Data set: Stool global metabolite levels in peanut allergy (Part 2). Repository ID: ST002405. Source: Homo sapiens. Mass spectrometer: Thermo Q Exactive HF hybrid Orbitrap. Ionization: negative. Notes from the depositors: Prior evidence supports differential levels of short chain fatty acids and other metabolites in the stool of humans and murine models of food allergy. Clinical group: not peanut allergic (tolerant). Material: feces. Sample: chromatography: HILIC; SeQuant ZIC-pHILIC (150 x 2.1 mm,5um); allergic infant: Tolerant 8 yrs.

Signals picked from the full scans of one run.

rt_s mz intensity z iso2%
1224 89.0382 5.3e4 - -
1227 94.9632 4.5e4 - -
1228 105.9350 4.7e4 - -
1229 121.0287 1.4e5 - -
1229 89.0387 5.6e4 - -
1230 122.9667 1.2e5 - -
1232 117.0185 4.3e4 - -
1237 101.0234 4.4e4 - -
1241 115.0756 2.3e5 1 -
1241 116.9277 4.5e4 - -
1244 91.0388 6.7e4 - -
1244 101.0234 4.3e4 - -
1250 129.0550 4.8e4 - -
1251 89.0383 5.6e4 - -
1253 89.0080 5.7e4 - -
1253 105.9351 4.4e4 - -
1256 121.0287 1.6e5 - -
1259 166.0537 8.1e4 - -
1267 166.0537 8.5e4 - -
1273 89.0387 5.6e4 - -
1276 89.0382 4.6e4 - -
1277 89.0080 5.4e4 - -
1282 89.0082 5.5e4 - -
1286 89.0384 5.7e4 - -
1288 105.9350 4.6e4 - -
1289 121.0287 1.3e5 - -
1290 91.0389 7.5e4 - -
1291 145.0976 7.4e4 - -
1291 89.0083 5.7e4 - -
1291 94.9628 4.6e4 - -
1297 93.0178 4.4e4 - -
1298 121.0287 1.2e5 - -
1298 89.0083 5.7e4 - -
1301 89.0383 5.5e4 - -
1302 222.9146 3.1e5 - -
1303 122.9667 1.4e5 - -
1303 89.0080 5.8e4 - -
1303 129.0550 4.8e4 - -
1306 94.9919 1.4e5 - -
1307 89.0086 5.2e4 - -
1310 96.9590 4.5e4 - -
1314 101.0234 4.7e4 - -
1314 93.0178 4.4e4 - -
1315 89.0383 5.9e4 - -
1317 166.0537 8.5e4 - -
1317 111.0192 4.9e4 - -
1317 94.9632 4.5e4 - -
1320 145.0975 6.2e4 - -
1323 122.9668 1.4e5 - -
1328 89.0084 5.7e4 - -
1333 89.0386 6.0e4 - -
1333 145.0976 5.6e4 - -
1336 94.9919 1.8e5 - -
1337 129.0549 4.9e4 - -
1338 121.0287 1.6e5 - -
1338 235.9041 1.4e5 - -
1338 105.9350 4.5e4 - -
1339 143.1071 2.8e5 1 -
1339 122.9667 1.3e5 - -
1339 171.1385 7.5e4 - -
1347 305.8743 6.1e4 - -
1347 129.0549 5.1e4 1 -
1349 93.0179 4.4e4 - -
1350 89.0081 5.9e4 - -
1350 94.9627 4.4e4 - -
1351 145.0976 5.1e4 - -
1351 101.0234 4.6e4 - -
1355 91.0389 6.6e4 - -
1356 89.0084 5.6e4 - -
1362 89.0386 6.4e4 - -
1363 94.9919 2.1e5 - -
1367 89.0079 5.6e4 - -
1367 89.0382 4.8e4 - -
1368 129.0549 4.3e4 - -
1373 91.0388 7.9e4 - -
1373 89.0081 5.9e4 - -
1375 101.0233 4.6e4 - -
1377 122.9667 1.2e5 - -
1386 89.0079 5.2e4 - -
1390 281.2487 4.5e4 - -
1395 89.0383 6.1e4 - -
1395 105.9350 4.4e4 - -
1396 256.8903 6.8e4 - -
1398 131.0706 6.4e4 1 -
1398 101.0234 4.6e4 - -
1400 105.9350 4.4e4 - -
1402 89.0081 6.2e4 - -
1404 91.0388 5.5e4 - -
1408 338.8599 6.5e4 - -
1412 94.9632 5.3e4 - -
1413 89.0384 6.8e4 - -
1417 94.9627 4.4e4 - -
1418 89.0083 6.8e4 - -
1418 232.8956 5.3e4 - -
1424 93.0178 4.8e4 - -
1425 285.8780 7.2e4 - -
1425 129.0549 4.8e4 - -
1425 358.8560 4.6e4 - -
1426 122.9667 1.4e5 - -
1429 101.0233 4.7e4 - -
1430 91.0388 7.1e4 - -
1430 322.8621 4.6e4 - -
1437 252.8921 8.1e4 - -
1438 202.9181 5.1e4 - -
1443 94.9628 4.7e4 - -
1446 89.0081 6.8e4 - -
1448 122.9667 1.2e5 - -
1451 129.0550 4.7e4 1 -
1452 388.8339 5.3e4 - -
1455 89.0385 6.5e4 - -
1455 89.0085 6.2e4 - -
1458 92.0205 7.5e4 1 -
1458 95.9791 5.9e4 - -
1474 89.0387 6.7e4 - -
1477 131.0706 6.6e4 - -
1484 134.9604 2.7e5 - -
1487 94.9631 4.9e4 - -
1491 308.8828 8.2e4 - -
1491 89.0084 6.5e4 - -
1491 202.9182 4.4e4 - -
1493 91.0389 7.5e4 - -
1493 95.9791 6.6e4 - -
1496 89.0080 6.8e4 - -
1497 129.0549 4.4e4 - -
1499 94.9627 4.5e4 - -
1501 262.9073 9.8e4 - -
1502 220.1784 2.0e5 - -
1502 288.8866 1.7e5 - -
1502 115.0756 1.5e5 - -
1502 255.9006 1.3e5 - -
1502 328.8791 1.1e5 - -
1504 117.0184 4.4e4 - -
1506 361.8646 5.7e4 - -
1509 105.9350 4.6e4 - -
1512 89.0383 6.8e4 - -
1512 131.0706 6.3e4 - -
1513 341.8684 6.7e4 - -
1514 129.0550 5.5e4 - -
1517 101.0234 4.7e4 - -
1518 89.0080 6.9e4 - -
1522 394.8506 1.4e5 - -
1522 89.0085 6.5e4 - -
1526 258.9090 4.6e4 - -
1529 414.8468 5.3e4 - -
1530 101.0233 4.4e4 - -
1531 89.0386 7.2e4 - -
1531 434.8432 5.5e4 - -
1534 89.0084 6.9e4 - -
1536 89.0381 5.4e4 - -
1540 115.0392 4.4e4 - -
1541 94.9631 4.6e4 - -
1544 101.0026 4.7e4 - -
1549 93.0003 8.6e4 - -
1549 100.9659 4.6e4 - -
1553 121.0287 1.7e5 - -
1554 91.0389 7.8e4 - -
1557 166.0536 6.5e4 - -
1558 344.8769 1.3e5 - -
1558 500.8150 6.9e4 - -
1559 447.8330 4.4e4 - -
1561 166.0537 8.0e4 - -
1561 89.0080 6.8e4 - -
1564 131.0706 6.2e4 - -
1566 311.8912 1.1e5 - -
1567 364.8730 8.9e4 - -
1567 238.9124 6.6e4 - -
1568 291.8950 1.6e5 - -
1568 417.8556 7.7e4 - -
1570 503.8236 4.5e4 - -
1571 89.0081 7.5e4 - -
1574 93.0178 4.5e4 - -
1575 96.9872 8.1e4 - -
1575 101.9799 5.6e4 - -
1576 140.9774 1.4e5 - -
1576 89.0382 6.8e4 - -
1578 129.0549 6.6e4 - -
1578 124.0007 4.5e4 - -
1579 131.0706 5.7e4 - -
1579 145.9828 4.9e4 - -
1580 100.9666 8.9e4 - -
1582 334.8960 1.9e5 - -
1582 367.8815 1.0e5 - -
1582 824.7247 5.1e4 - -
1583 294.9034 3.2e5 - -
1583 140.9774 1.8e5 - -
1583 612.7965 8.1e4 - -
1583 105.9350 4.5e4 - -
1584 93.0176 4.8e4 - -
1585 124.0007 5.2e4 - -
1587 140.9773 1.6e5 - -
1587 96.9872 1.4e5 - -
1587 272.9217 1.2e5 - -
1587 206.9494 1.1e5 - -
1587 84.9896 7.3e4 - -
1587 356.9039 4.5e4 - -
1588 100.9660 9.5e4 - -
1588 89.0084 7.6e4 - -
1588 92.0205 7.1e4 - -
1591 347.8853 1.5e5 1 -
1591 101.0025 9.3e4 - -
1591 450.8414 6.5e4 - -
1591 440.8601 6.5e4 - -
1591 145.9829 6.3e4 - -
1591 484.8501 4.8e4 - -
1592 101.9798 6.5e4 - -
1592 506.8320 6.5e4 - -
1592 145.9781 4.4e4 - -
1593 128.0345 4.4e4 - -
1593 105.9350 4.4e4 - -
1596 129.0549 5.3e4 - -
1597 397.8589 8.9e4 - -
1598 93.0178 4.6e4 - -
1598 101.9798 4.6e4 - -
1600 89.0080 7.3e4 - -
1604 89.0383 7.2e4 - -
1606 91.0388 7.7e4 - -
1606 166.0537 7.3e4 - -
1607 115.0755 1.6e5 - -
1607 171.1385 9.2e4 - -
1607 94.9630 4.8e4 - -
1609 93.0003 8.3e4 - -
1609 89.0084 6.9e4 - -
1612 90.0267 1.2e5 - -
1614 308.8827 7.2e4 - -
1616 255.9005 8.4e4 - -
1616 361.8647 5.7e4 1 -
1621 129.0550 5.0e4 - -
1621 93.0178 4.7e4 - -
1623 341.8683 6.9e4 - -
1625 235.9042 7.0e4 - -
1627 89.0080 6.9e4 - -
1627 87.0077 5.6e4 - -
1629 288.8865 1.2e5 - -
1629 131.0707 4.8e4 - -
1631 89.0084 6.8e4 - -
1631 129.0549 4.4e4 - -
1633 93.0178 4.5e4 - -
1633 101.0232 4.4e4 - -
1641 89.0080 7.0e4 - -
1641 244.9054 4.5e4 - -
1642 95.9791 6.2e4 - -
1644 89.0084 6.7e4 - -
1644 92.0206 5.0e4 - -
1646 204.9127 1.8e5 - -
1646 91.0389 7.9e4 - -
1646 89.0382 6.2e4 - -
1646 260.8795 4.7e4 - -
1651 238.8886 6.0e4 - -
1652 160.9121 8.5e4 - -
1652 166.0537 8.2e4 - -
1652 89.0083 8.0e4 - -
1652 95.9792 5.1e4 - -
1653 131.0706 7.4e4 - -
1655 116.9810 1.3e5 - -
1655 116.9353 1.1e5 - -
1658 74.9667 7.4e4 - -
1658 97.9823 5.4e4 - -
1659 116.9360 2.0e5 - -
1659 117.9539 4.7e4 - -
1659 140.0051 4.6e4 - -
1660 93.0178 5.8e4 - -
1660 111.0191 5.0e4 - -
1661 282.8875 1.8e5 - -
1661 100.9644 7.3e4 - -
1661 184.9287 6.6e4 - -
1661 118.9626 5.6e4 - -
1661 520.7558 4.5e4 - -
1663 116.9812 2.1e5 - -
1663 89.0383 8.2e4 - -
1663 96.0014 5.4e4 - -
1664 141.9729 3.2e5 - -
1664 160.9112 2.4e5 - -
1664 116.9353 2.3e5 - -
1664 140.9781 1.4e5 - -
1664 382.8438 8.7e4 - -
1664 161.9441 8.7e4 - -
1664 198.8535 8.2e4 - -
1664 139.9443 8.2e4 - -
1664 89.0079 7.7e4 - -
1664 198.9545 7.1e4 - -
1664 236.7943 6.3e4 - -
1664 95.9675 5.6e4 - -
1664 174.9145 4.5e4 - -
1666 242.8947 2.9e5 - -
1666 438.7715 2.2e5 - -
1666 97.9827 1.4e5 - -
1666 536.7305 1.4e5 - -
1666 237.8641 1.2e5 - -
1666 474.7295 9.0e4 - -
1666 159.9649 7.9e4 - -
1666 512.6851 7.6e4 - -
1666 322.8414 7.5e4 - -
1666 115.9747 7.2e4 - -
1666 538.7280 6.2e4 - -
1666 256.8698 5.9e4 - -
1666 238.8651 5.0e4 - -
1666 156.9513 4.6e4 - -
1666 202.9007 4.5e4 - -
1667 374.7731 2.6e5 - -
1667 160.9849 2.3e5 - -
1667 119.0008 2.0e5 - -
1667 420.7999 1.6e5 - -
1667 140.0041 8.2e4 - -
1667 123.9798 7.9e4 - -
1667 430.7393 7.7e4 - -
1667 636.6860 6.4e4 - -
1667 458.7559 5.0e4 - -
1667 256.8607 4.7e4 - -
1668 254.8713 3.0e5 - -
1668 498.7739 1.2e5 - -
1668 74.9666 9.8e4 - -
1668 376.7712 8.3e4 - -
1668 598.7307 6.3e4 - -
1668 117.9540 6.1e4 - -
1668 161.9567 5.5e4 - -
1668 162.9392 5.3e4 - -
1668 360.7976 5.0e4 - -
1668 476.7280 5.0e4 - -
1668 496.7115 4.4e4 - -
1670 254.8626 3.3e5 - -
1670 177.9309 3.2e5 - -
1670 360.8618 3.1e5 - -
1670 156.9129 2.6e5 - -
1670 276.8535 2.1e5 - -
1670 144.9537 2.0e5 - -
1670 200.9413 1.8e5 - -
1670 182.9098 1.4e5 - -
1670 101.0598 1.3e5 - -
1670 294.8256 1.2e5 - -
1670 362.8597 7.1e4 - -
1670 500.7725 5.9e4 - -
1670 138.9909 5.0e4 - -
1670 414.7656 4.9e4 - -
1671 358.7993 1.2e5 - -
1671 129.0550 7.4e4 - -
1671 183.9648 6.1e4 - -
1671 210.8814 4.6e4 - -
1672 93.0335 2.3e5 1 -
1672 116.9817 2.2e5 - -
1672 160.9861 2.1e5 - -
1672 115.0756 1.3e5 - -
1672 198.9557 8.2e4 - -
1673 100.9636 1.7e5 - -
1673 91.0390 1.1e5 - -
1673 240.8571 8.6e4 - -
1673 118.9629 7.7e4 - -
1673 140.0051 7.0e4 - -
1673 89.0388 7.0e4 - -
1673 198.8550 6.8e4 - -
1673 236.9280 5.5e4 - -
1673 236.7960 5.2e4 - -
1673 96.0019 4.9e4 - -
1675 116.9358 2.1e5 - -
1675 166.0536 6.0e4 - -
1675 128.0346 4.6e4 - -
1675 93.0178 4.4e4 - -
1675 244.8928 4.4e4 - -
1675 172.9252 4.4e4 - -
1676 244.9314 8.2e4 - -
1676 278.8515 5.2e4 - -
1676 115.9747 4.7e4 - -
1677 74.9667 9.4e4 - -
1677 95.9679 4.6e4 - -
1677 123.9796 4.4e4 - -
1678 160.9122 2.0e5 - -
1678 89.0083 8.2e4 - -
1678 117.9621 7.2e4 - -
1678 129.0549 6.1e4 - -
1678 98.0237 4.8e4 - -
1679 93.0002 7.4e4 - -
1679 139.9450 6.8e4 - -
1679 164.0710 5.9e4 - -
1679 95.9790 5.2e4 - -
1679 111.0191 4.9e4 - -
1681 116.9809 1.8e5 - -
1681 160.9848 1.7e5 - -
1686 260.8796 4.6e4 - -
1687 74.9668 4.9e4 - -
1689 129.0550 5.3e4 - -
1691 116.9363 6.9e4 - -
1692 134.9604 1.8e5 - -
1692 97.9828 5.3e4 - -
1693 93.0003 6.2e4 - -
1694 131.0706 4.3e4 - -
1697 91.0377 4.4e4 - -
1699 166.0537 7.4e4 - -
1699 93.0178 4.9e4 - -
1702 122.9668 6.9e4 - -
1703 89.0084 7.0e4 - -
1707 89.0385 7.0e4 - -
1707 238.8886 6.5e4 - -
1714 95.9792 4.7e4 - -
1715 244.9054 4.7e4 - -
1726 89.0383 6.6e4 - -
1727 91.0389 7.9e4 - -
1731 89.0387 6.5e4 - -
1736 89.0383 6.6e4 - -
1736 131.0707 4.5e4 - -
1741 116.9587 7.1e4 - -
1743 89.0081 7.2e4 - -
1745 95.9791 6.1e4 - -
1748 91.0388 7.7e4 - -
1755 94.9631 4.4e4 - -
1758 89.0082 7.2e4 - -
1759 89.0383 7.3e4 - -
1759 129.0549 5.0e4 - -
1762 122.9667 1.4e5 - -
1763 95.9791 5.7e4 - -
1765 91.0388 7.7e4 - -
1779 89.0386 7.3e4 - -
1783 93.0179 4.5e4 - -
1789 89.0388 7.4e4 - -
